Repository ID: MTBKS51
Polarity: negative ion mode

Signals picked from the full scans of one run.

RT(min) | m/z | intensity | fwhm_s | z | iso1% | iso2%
1.45 | 254.077 | 1.6e2 | 6 | - | - | -
1.45 | 307.082 | 1.6e2 | 5 | - | - | -
1.45 | 160.008 | 5.5e1 | 9 | - | - | -
1.45 | 354.059 | 4.5e1 | 4 | - | - | -
1.46 | 272.088 | 2.9e2 | 8 | 1 | 12 | -
1.46 | 358.988 | 2.1e2 | 10 | - | - | -
1.46 | 667.075 | 1.7e2 | 5 | 1 | 36 | 27
1.46 | 359.994 | 1.6e2 | 11 | - | - | -
1.46 | 143.045 | 1.1e2 | 8 | 1 | 8 | -
1.46 | 651.113 | 9.6e1 | 6 | - | - | -
1.46 | 404.047 | 7.6e1 | 3 | - | - | -
1.46 | 637.116 | 6.6e1 | 7 | - | - | -
1.46 | 330.033 | 4.5e1 | 8 | - | - | -
1.47 | 306.072 | 9.4e2 | 8 | 1 | 15 | 8
1.47 | 666.069 | 2.4e2 | 7 | - | - | -
1.47 | 128.035 | 9.9e1 | 8 | - | - | -
1.47 | 210.087 | 9.0e1 | 8 | 1 | 18 | -
1.47 | 338.070 | 7.1e1 | 4 | - | - | -
1.47 | 179.047 | 5.8e1 | 8 | - | - | -
1.48 | 288.066 | 9.4e1 | 8 | 1 | 15 | -
1.48 | 179.043 | 5.4e1 | 7 | - | - | -
1.51 | 969.193 | 6.0e1 | 4 | - | - | -
1.53 | 540.051 | 3.2e2 | 6 | - | - | -
1.56 | 111.008 | 9.0e1 | 9 | - | - | -
1.56 | 1099.157 | 3.8e1 | 6 | - | - | -
1.57 | 680.978 | 7.0e1 | 6 | - | - | -
1.60 | 137.009 | 4.6e1 | 22 | - | - | -
1.61 | 895.063 | 4.4e1 | 6 | - | - | -
1.62 | 439.044 | 2.0e2 | 10 | - | - | -
1.62 | 586.929 | 4.1e1 | 3 | - | - | -
1.62 | 911.045 | 2.8e2 | 6 | 1 | 31 | 44
1.62 | 440.040 | 1.1e2 | 7 | - | - | -
1.62 | 873.096 | 9.5e1 | 5 | 1 | 30 | -
1.63 | 436.016 | 3.8e3 | 7 | - | - | -
1.63 | 438.035 | 1.2e3 | 9 | - | - | -
1.63 | 437.044 | 1.1e3 | 9 | - | - | -
1.63 | 372.042 | 3.2e2 | 8 | - | - | -
1.63 | 571.961 | 4.9e1 | 10 | - | - | -
1.64 | 534.959 | 8.8e1 | 9 | - | - | -
1.67 | 604.964 | 6.2e1 | 5 | - | - | -
1.67 | 590.007 | 5.0e1 | 3 | - | - | -
1.81 | 598.093 | 5.1e1 | 5 | - | - | -
1.82 | 137.009 | 4.5e1 | 19 | - | - | -
1.83 | 330.118 | 5.1e1 | 4 | - | - | -
1.83 | 312.113 | 3.8e1 | 4 | - | - | -
1.87 | 763.215 | 2.1e2 | 3 | 1 | 31 | 25
1.89 | 427.145 | 8.9e1 | 4 | - | - | -
1.89 | 611.141 | 1.1e3 | 4 | 1 | 26 | 13
1.89 | 665.062 | 1.1e2 | 5 | - | - | -
1.89 | 664.057 | 1.1e2 | 4 | - | - | -
1.89 | 649.098 | 6.4e1 | 5 | - | - | -
1.89 | 709.112 | 4.4e1 | 3 | - | - | -
1.90 | 614.153 | 4.2e1 | 3 | - | - | -
1.92 | 513.143 | 1.6e2 | 6 | - | - | -
1.94 | 911.262 | 4.2e1 | 3 | - | - | -
1.97 | 515.161 | 1.3e2 | 4 | - | - | -
1.98 | 763.209 | 1.9e2 | 4 | - | - | -
1.98 | 645.185 | 1.2e2 | 3 | - | - | -
2.00 | 452.055 | 5.1e2 | 3 | 1 | 19 | 7
2.01 | 450.044 | 2.5e3 | 2 | - | - | -
2.01 | 452.050 | 5.1e2 | 5 | 1 | 19 | 7
2.01 | 386.058 | 1.1e2 | 4 | - | - | -
2.02 | 647.198 | 1.4e2 | 3 | - | - | -
2.04 | 612.145 | 4.1e1 | 5 | - | - | -
2.06 | 685.180 | 9.8e1 | 5 | - | - | -
2.10 | 645.182 | 1.1e2 | 4 | - | - | -
2.12 | 559.186 | 5.1e1 | 3 | - | - | -
2.18 | 340.125 | 1.2e2 | 3 | - | - | -
2.22 | 303.071 | 4.6e1 | 2 | - | - | -
2.24 | 500.141 | 1.7e2 | 3 | 1 | 21 | -
2.32 | 536.112 | 4.8e2 | 3 | 1 | 19 | 13
2.33 | 590.031 | 4.5e1 | 4 | - | - | -
2.33 | 589.029 | 3.9e1 | 3 | - | - | -
2.38 | 418.088 | 1.0e2 | 2 | - | - | -
2.39 | 464.068 | 9.9e2 | 3 | 1 | 23 | -
2.41 | 224.056 | 1.5e2 | 3 | 1 | 14 | -
2.43 | 208.061 | 7.5e1 | 3 | - | - | -
2.46 | 303.072 | 1.6e2 | 3 | - | - | -
2.46 | 401.987 | 5.5e1 | 5 | - | - | -
2.55 | 137.009 | 4.7e1 | 33 | - | - | -
2.57 | 338.086 | 1.7e2 | 3 | - | - | -
2.57 | 164.072 | 7.4e1 | 3 | 1 | 11 | -
2.58 | 479.042 | 9.6e1 | 3 | - | - | -
2.58 | 463.053 | 5.6e1 | 6 | - | - | -
2.58 | 176.036 | 5.0e1 | 3 | 1 | 10 | -
2.59 | 477.023 | 9.4e1 | 3 | - | - | -
2.59 | 463.046 | 6.3e1 | 3 | - | - | -
2.66 | 382.097 | 9.3e1 | 3 | - | - | -
2.66 | 316.076 | 2.6e2 | 3 | 1 | 19 | -
2.66 | 413.989 | 9.9e1 | 5 | - | - | -
2.66 | 684.058 | 9.0e1 | 2 | 1 | 59 | -
2.66 | 414.998 | 7.6e1 | 3 | - | - | -
2.66 | 459.997 | 4.8e1 | 5 | - | - | -
2.68 | 322.094 | 1.4e2 | 2 | - | - | -
2.71 | 218.103 | 5.5e1 | 2 | - | - | -
2.74 | 727.190 | 5.2e1 | 3 | - | - | -
2.83 | 572.084 | 6.5e1 | 3 | - | - | -
2.86 | 478.076 | 3.0e3 | 3 | - | - | -
2.87 | 480.085 | 8.4e2 | 3 | 1 | 18 | 7
2.87 | 479.087 | 8.1e2 | 3 | - | - | -
2.87 | 577.004 | 1.4e2 | 2 | - | - | -
2.87 | 197.044 | 4.8e1 | 3 | - | - | -
2.88 | 353.100 | 7.7e1 | 3 | - | - | -
2.93 | 137.009 | 4.8e1 | 37 | - | - | -
2.97 | 727.189 | 3.3e2 | 3 | 1 | 27 | -
3.02 | 322.095 | 5.9e1 | 3 | - | - | -
3.12 | 423.050 | 2.6e2 | 4 | - | - | -
3.12 | 518.963 | 2.3e2 | 4 | 1 | 29 | -
3.12 | 424.041 | 1.5e2 | 4 | - | - | -
3.12 | 814.049 | 8.5e1 | 2 | - | - | -
3.12 | 886.153 | 6.4e1 | 4 | - | - | -
3.13 | 421.048 | 2.5e3 | 3 | - | - | -
3.13 | 420.660 | 7.4e2 | 2 | - | - | -
3.13 | 841.096 | 4.6e2 | 2 | 1 | 29 | 32
3.13 | 420.529 | 4.1e2 | 2 | - | - | -
3.13 | 500.005 | 3.0e2 | 3 | - | - | -
3.13 | 1316.075 | 2.6e2 | 2 | 1 | 68 | 61
3.13 | 863.080 | 1.9e2 | 3 | 1 | 36 | -
3.13 | 865.061 | 1.9e2 | 3 | 1 | 35 | 33
3.13 | 895.014 | 1.7e2 | 3 | - | - | -
3.13 | 1315.065 | 1.6e2 | 2 | - | - | -
3.13 | 896.010 | 1.6e2 | 3 | 1 | 71 | 29
3.13 | 879.047 | 1.3e2 | 2 | - | - | -
3.13 | 502.001 | 7.6e1 | 3 | - | - | -
3.13 | 881.052 | 6.2e1 | 3 | - | - | -
3.13 | 248.848 | 5.9e1 | 3 | - | - | -
3.13 | 178.036 | 4.5e1 | 3 | - | - | -
3.13 | 372.049 | 3.9e1 | 3 | - | - | -
3.14 | 472.960 | 3.7e1 | 3 | - | - | -
3.15 | 436.040 | 6.5e2 | 6 | 1 | 16 | 18
3.15 | 508.099 | 2.0e2 | 4 | - | - | -
3.15 | 797.096 | 8.7e1 | 2 | - | - | -
3.16 | 323.130 | 8.7e2 | 2 | - | - | -
3.16 | 324.138 | 1.5e2 | 3 | - | - | -
3.21 | 285.061 | 3.1e2 | 3 | - | - | -
3.23 | 371.100 | 1.9e2 | 3 | - | - | -
3.23 | 203.082 | 7.5e1 | 3 | - | - | -
3.23 | 191.035 | 3.7e1 | 3 | - | - | -
3.24 | 137.013 | 7.1e1 | 5 | - | - | -
3.38 | 591.023 | 2.3e2 | 3 | - | - | -
3.39 | 493.092 | 2.8e3 | 2 | - | - | -
3.39 | 494.099 | 2.6e3 | 3 | - | - | -
3.39 | 428.104 | 2.9e2 | 3 | - | - | -
3.39 | 993.075 | 2.3e2 | 3 | 1 | 39 | 34
3.39 | 572.061 | 2.2e2 | 3 | - | - | -
3.39 | 985.213 | 1.7e2 | 3 | - | - | -
3.39 | 964.133 | 8.8e1 | 3 | - | - | -
3.39 | 962.154 | 7.0e1 | 2 | - | - | -
3.39 | 1488.194 | 5.6e1 | 2 | - | - | -
3.39 | 861.204 | 5.2e1 | 3 | - | - | -
3.39 | 1486.191 | 4.6e1 | 3 | - | - | -
3.39 | 371.105 | 4.6e1 | 4 | - | - | -
3.40 | 940.163 | 6.8e2 | 3 | 1 | 37 | 32
3.40 | 371.097 | 4.7e1 | 4 | - | - | -
3.40 | 978.102 | 3.8e1 | 4 | - | - | -
3.41 | 448.045 | 3.1e3 | 2 | - | - | -
3.41 | 447.686 | 7.8e2 | 2 | - | - | -
3.41 | 815.154 | 5.9e2 | 3 | 1 | 37 | 23
3.41 | 895.112 | 4.9e2 | 3 | - | - | -
3.41 | 479.045 | 3.1e2 | 4 | 1 | 20 | 21
3.41 | 948.024 | 3.1e2 | 3 | 1 | 46 | 37
3.41 | 447.552 | 3.0e2 | 2 | - | - | -
3.41 | 527.012 | 2.6e2 | 3 | - | - | -
3.41 | 919.082 | 1.4e2 | 3 | 1 | 47 | -
3.41 | 927.109 | 9.9e1 | 2 | 1 | 49 | -
3.41 | 933.074 | 8.2e1 | 4 | - | - | -
3.41 | 576.114 | 7.2e1 | 3 | - | - | -
3.41 | 248.850 | 6.7e1 | 3 | - | - | -
3.41 | 1398.090 | 6.7e1 | 2 | 1 | 111 | -
3.41 | 445.041 | 6.7e1 | 5 | - | - | -
3.41 | 918.105 | 6.2e1 | 4 | - | - | -
3.41 | 721.003 | 4.2e1 | 3 | - | - | -
3.42 | 463.047 | 1.3e2 | 5 | - | - | -
3.42 | 813.147 | 4.6e1 | 3 | - | - | -
3.42 | 597.933 | 4.5e1 | 3 | - | - | -
3.42 | 545.974 | 1.8e2 | 5 | 1 | 34 | 17
3.42 | 917.089 | 1.3e2 | 4 | - | - | -
3.43 | 451.051 | 2.4e2 | 6 | - | - | -
3.44 | 223.061 | 2.3e2 | 3 | - | - | -
3.44 | 137.019 | 1.0e2 | 2 | - | - | -
3.44 | 385.111 | 7.4e1 | 3 | - | - | -
3.48 | 901.259 | 9.2e1 | 2 | - | - | -
3.50 | 160.041 | 8.1e1 | 4 | - | - | -
3.50 | 267.088 | 4.4e1 | 3 | - | - | -
3.50 | 551.179 | 4.0e1 | 5 | - | - | -
3.51 | 137.009 | 4.7e1 | 3 | - | - | -
3.53 | 388.073 | 1.0e2 | 2 | - | - | -
3.58 | 323.137 | 4.5e1 | 3 | - | - | -
3.58 | 455.095 | 4.4e1 | 7 | - | - | -
3.62 | 137.011 | 4.3e1 | 5 | - | - | -
3.67 | 371.105 | 4.4e1 | 4 | - | - | -
3.71 | 455.109 | 4.4e1 | 5 | - | - | -
3.73 | 772.194 | 1.6e2 | 3 | 1 | 35 | -
3.74 | 837.179 | 6.9e1 | 4 | - | - | -
3.74 | 223.061 | 5.5e1 | 2 | - | - | -
3.75 | 739.203 | 3.1e3 | 3 | 1 | 33 | 9
3.75 | 771.195 | 4.9e2 | 3 | 1 | 35 | 11
3.75 | 838.128 | 1.4e2 | 3 | - | - | -
3.75 | 837.170 | 7.3e1 | 5 | - | - | -
3.75 | 792.121 | 4.7e1 | 4 | - | - | -
